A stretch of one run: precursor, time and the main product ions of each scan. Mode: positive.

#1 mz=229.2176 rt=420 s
83.086 ... 20
104.096 ... 15
149.011 ... 13
210.125 ... 15
229.220 ... 100

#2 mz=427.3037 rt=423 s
151.098 ... 18
175.150 ... 12
251.946 ... 13
297.122 ... 14
309.193 ... 14
324.318 ... 15
325.229 ... 11
343.216 ... 15
347.317 ... 100
348.322 ... 12
381.239 ... 10
382.337 ... 10
417.242 ... 11
424.914 ... 10

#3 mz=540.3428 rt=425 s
83.079 ... 24
89.059 ... 100
107.091 ... 25
133.084 ... 50
187.090 ... 22
269.246 ... 52
285.251 ... 21
287.139 ... 21
311.296 ... 51
383.200 ... 21
471.237 ... 22
483.234 ... 23
538.647 ... 29
540.341 ... 83

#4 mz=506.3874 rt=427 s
133.086 ... 7
210.105 ... 4
229.116 ... 5
258.171 ... 30
259.127 ... 5
259.175 ... 8
374.281 ... 4
465.219 ... 13
466.232 ... 5
483.231 ... 4
503.311 ... 6
504.324 ... 45
504.834 ... 27
506.385 ... 100

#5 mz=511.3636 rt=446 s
174.073 ... 6
243.117 ... 4
262.916 ... 4
283.122 ... 5
311.289 ... 8
313.207 ... 4
314.219 ... 4
328.214 ... 4
440.286 ... 3
453.310 ... 5
489.295 ... 3
498.496 ... 6
509.348 ... 7
511.359 ... 100

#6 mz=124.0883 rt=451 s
123.089 ... 11
124.034 ... 2
124.088 ... 100

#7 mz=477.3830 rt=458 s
99.992 ... 6
251.043 ... 11
252.064 ... 5
258.169 ... 4
283.263 ... 100
284.266 ... 10
307.111 ... 8
314.346 ... 4
346.248 ... 3
363.169 ... 8
419.229 ... 10
454.243 ... 3
463.320 ... 6
474.812 ... 5

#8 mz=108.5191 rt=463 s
108.465 ... 100
108.876 ... 36

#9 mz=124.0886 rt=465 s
107.061 ... 3
124.087 ... 100

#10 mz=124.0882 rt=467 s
123.052 ... 12
124.044 ... 13
124.086 ... 100

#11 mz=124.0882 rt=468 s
83.060 ... 1
124.086 ... 100

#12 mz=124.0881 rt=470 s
83.060 ... 5
124.087 ... 100

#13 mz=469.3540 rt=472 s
95.088 ... 8
162.906 ... 5
189.134 ... 6
210.857 ... 5
214.046 ... 5
228.222 ... 6
270.263 ... 7
287.264 ... 9
356.286 ... 5
361.267 ... 5
389.320 ... 5
452.431 ... 5
467.331 ... 10
469.351 ... 100

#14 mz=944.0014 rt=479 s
135.045 ... 8
292.190 ... 8
307.108 ... 10
394.250 ... 11
412.932 ... 9
447.304 ... 8
582.353 ... 12
803.857 ... 12
882.457 ... 10
903.547 ... 12
914.561 ... 10
921.558 ... 9
941.714 ... 9
943.991 ... 100

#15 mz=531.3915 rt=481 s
184.891 ... 34
245.159 ... 15
275.068 ... 15
358.763 ... 13
457.336 ... 22
458.355 ... 13
469.773 ... 17
499.368 ... 15
500.372 ... 13
528.399 ... 57
528.634 ... 16
529.359 ... 18
529.406 ... 100
531.385 ... 31

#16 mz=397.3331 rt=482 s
184.119 ... 11
209.129 ... 13
255.961 ... 12
277.210 ... 8
296.304 ... 9
335.290 ... 8
364.369 ... 5
367.191 ... 5
395.237 ... 7
397.330 ... 100

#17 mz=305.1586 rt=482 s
80.946 ... 6
141.985 ... 2
223.015 ... 7
234.975 ... 9
241.761 ... 7
263.125 ... 5
270.861 ... 8
281.904 ... 6
283.896 ... 11
305.157 ... 100

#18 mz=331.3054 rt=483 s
86.045 ... 39
145.104 ... 26
147.086 ... 38
233.862 ... 20
288.864 ... 34
293.866 ... 9
306.861 ... 16
308.897 ... 19
311.877 ... 20
313.295 ... 23
329.193 ... 30
329.232 ... 25
331.303 ... 100

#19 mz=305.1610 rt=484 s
158.965 ... 9
249.024 ... 6
281.915 ... 13
290.190 ... 10
305.159 ... 100

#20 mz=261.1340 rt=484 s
219.890 ... 8
261.131 ... 100

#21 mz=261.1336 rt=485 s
80.955 ... 5
160.074 ... 4
219.895 ... 7
261.134 ... 100

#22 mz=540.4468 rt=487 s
108.087 ... 49
171.138 ... 68
175.078 ... 52
206.169 ... 44
227.124 ... 49
241.210 ... 51
263.157 ... 43
308.220 ... 62
320.217 ... 49
416.307 ... 48
461.373 ... 41
470.364 ... 56
527.995 ... 100
538.364 ... 47

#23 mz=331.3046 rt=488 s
99.065 ... 82
227.018 ... 43
244.114 ... 29
263.030 ... 34
264.141 ... 24
270.853 ... 30
284.819 ... 40
295.275 ... 34
313.306 ... 45
315.228 ... 47
329.186 ... 100

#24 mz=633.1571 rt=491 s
133.089 ... 23
158.135 ... 20
184.885 ... 23
233.175 ... 26
292.229 ... 28
298.173 ... 20
308.219 ... 24
331.106 ... 22
361.029 ... 24
461.335 ... 25
513.547 ... 22
568.354 ... 20
631.429 ... 38
633.152 ... 100

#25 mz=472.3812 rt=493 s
97.066 ... 8
139.111 ... 10
170.132 ... 7
186.137 ... 8
196.132 ... 24
207.140 ... 10
224.178 ... 12
293.058 ... 10
375.349 ... 11
424.807 ... 7
435.377 ... 8
437.808 ... 10
469.351 ... 8
472.380 ... 100

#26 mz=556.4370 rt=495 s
92.063 ... 10
105.074 ... 11
125.091 ... 12
133.085 ... 11
185.885 ... 9
308.225 ... 15
353.340 ... 9
472.742 ... 15
513.218 ... 9
521.510 ... 10
531.027 ... 9
553.410 ... 31
554.409 ... 32
556.437 ... 100

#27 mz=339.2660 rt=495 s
190.880 ... 56
190.900 ... 46
222.947 ... 71
252.198 ... 62
269.063 ... 100
337.106 ... 60
337.158 ... 18

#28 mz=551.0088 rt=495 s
182.889 ... 45
226.919 ... 68
246.916 ... 59
337.298 ... 48
492.279 ... 58
504.836 ... 52
527.003 ... 65
528.012 ... 64
529.228 ... 53
534.398 ... 53
536.998 ... 58
548.404 ... 70
549.385 ... 100
549.497 ... 63

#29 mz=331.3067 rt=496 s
117.051 ... 21
117.071 ... 9
128.952 ... 12
184.861 ... 6
270.980 ... 10
283.125 ... 12
290.925 ... 18
293.874 ... 22
313.302 ... 13
331.303 ... 100

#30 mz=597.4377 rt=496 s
110.104 ... 12
162.903 ... 10
183.057 ... 16
240.914 ... 9
311.295 ... 19
334.170 ... 22
387.245 ... 12
521.319 ... 10
525.377 ... 12
528.965 ... 11
582.392 ... 13
594.603 ... 10
595.900 ... 10
597.431 ... 100

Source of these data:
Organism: Homo sapiens
Mass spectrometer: maXis
Study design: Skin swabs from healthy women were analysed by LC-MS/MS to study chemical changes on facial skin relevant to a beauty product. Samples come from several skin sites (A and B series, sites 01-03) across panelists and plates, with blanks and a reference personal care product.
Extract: ethanol-water 1:1
Clinical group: healthy
Method: C18 reverse phase, ESI positive, maXis
Material: facial skin swab
Project: Shiseido skin samples
